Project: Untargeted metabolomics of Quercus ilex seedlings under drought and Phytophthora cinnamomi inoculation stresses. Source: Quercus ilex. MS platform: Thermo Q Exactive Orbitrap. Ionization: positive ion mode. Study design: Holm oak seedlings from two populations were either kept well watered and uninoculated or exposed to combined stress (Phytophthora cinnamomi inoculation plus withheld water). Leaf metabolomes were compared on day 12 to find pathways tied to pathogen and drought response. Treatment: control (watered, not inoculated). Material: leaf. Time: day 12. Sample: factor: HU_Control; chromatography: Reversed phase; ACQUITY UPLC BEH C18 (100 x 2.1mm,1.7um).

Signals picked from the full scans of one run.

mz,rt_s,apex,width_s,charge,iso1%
647.5684,658,2.5e7,2,1,43
90.9764,659,1.6e7,10,-,-
87.0802,660,6.2e7,6,-,-
522.5963,662,3.4e7,2,1,41
87.0802,662,6.2e7,4,-,-
391.2835,662,1.5e7,2,1,27
413.2657,662,8.5e7,2,1,26
393.2967,663,2.2e7,2,1,25
84.9594,666,2.3e7,10,-,-
550.6275,668,3.0e7,2,1,43
87.0803,671,5.6e7,2,-,-
90.9764,673,2.0e7,16,-,-
84.9593,674,2.2e7,1,-,-
87.0802,674,7.2e7,4,-,-
84.9594,674,2.6e7,6,-,-
87.0802,676,6.9e7,4,-,-
84.9594,676,2.5e7,3,-,-
441.2967,678,2.9e7,7,1,27
90.9764,679,2.2e7,5,-,-
87.0802,679,7.3e7,7,-,-
90.9764,683,2.2e7,4,-,-
84.9595,686,2.7e7,9,-,-
87.0802,686,6.7e7,3,-,-
187.0573,688,1.6e7,137,-,-
87.0802,692,7.5e7,4,-,-
84.9595,692,3.2e7,6,-,-
84.9595,695,2.9e7,3,-,-
87.0802,695,7.3e7,3,-,-
84.9595,698,2.9e7,1,-,-
87.0802,699,7.2e7,4,-,-
84.9595,702,2.8e7,3,-,-
203.0522,702,1.5e7,141,1,7
87.0803,704,7.4e7,3,-,-
90.9764,706,2.6e7,26,-,-
84.9595,710,3.1e7,9,-,-
87.0803,714,7.3e7,4,-,-
84.9595,715,3.1e7,3,-,-
101.0081,715,1.3e7,40,-,-
90.9764,717,2.6e7,4,-,-
84.9594,718,3.4e7,3,-,-
101.0081,718,1.4e7,5,-,-
87.0803,721,7.1e7,3,-,-
84.9595,721,3.0e7,2,-,-
497.3957,722,5.0e7,2,1,34
513.3696,722,1.3e7,3,1,31
84.9595,724,3.1e7,3,-,-
90.9764,725,2.7e7,9,-,-
84.9595,731,3.2e7,5,-,-
84.9595,732,3.2e7,1,-,-
87.0803,733,7.3e7,6,-,-
84.9595,733,3.0e7,2,-,-
90.9764,736,2.9e7,14,-,-
226.9510,736,1.9e7,119,-,-
87.0803,739,6.1e7,2,-,-
84.9595,741,3.3e7,4,-,-
133.0343,743,1.3e8,60,-,-
87.0803,743,5.7e7,2,-,-
84.9595,744,3.3e7,4,-,-
84.9595,746,3.3e7,3,-,-
74.0962,747,1.7e7,140,-,-
84.9595,749,3.3e7,5,-,-
90.9764,750,2.9e7,31,-,-
84.9595,757,3.5e7,5,-,-
201.1095,757,1.8e8,111,1,9
553.4584,759,8.7e7,3,1,38
569.4321,759,2.7e7,3,1,39
158.9637,771,2.0e7,136,-,-
164.9297,771,1.3e7,88,-,-
84.9595,772,3.5e7,8,-,-
165.0605,772,3.1e7,91,-,-
84.9595,773,3.4e7,1,-,-
142.9478,775,2.0e7,84,-,-
84.9595,776,4.0e7,4,-,-
155.0675,776,1.7e7,51,1,8
134.0351,779,2.0e7,89,-,-
133.0343,779,1.5e8,45,1,3
84.9595,779,4.8e7,2,-,-
84.9595,781,7.4e7,3,-,-
101.0081,781,2.2e7,69,-,-
135.0320,782,3.0e7,93,-,-
84.9595,783,9.6e7,3,-,-
149.0119,784,5.9e8,7,-,-
98.9840,784,1.7e7,78,-,-
116.9857,786,5.8e8,15,1,2
175.9848,786,2.3e7,20,-,-
84.9595,786,1.0e8,2,-,-
120.9789,786,2.2e7,17,-,-
149.0119,787,6.2e8,9,1,0
158.0122,787,4.3e7,15,1,5
181.0380,787,3.9e7,16,-,-
134.9962,787,3.9e7,16,-,-
125.9860,787,3.6e7,15,-,-
103.0065,787,3.2e7,15,1,3
177.0067,787,2.4e7,15,1,5
150.0152,787,2.0e7,16,-,-
144.9806,787,1.7e7,15,-,-
173.0284,787,1.6e7,73,-,-
153.0047,787,1.5e7,16,-,-
84.9595,788,9.9e7,4,-,-
98.9840,788,2.1e7,3,-,-
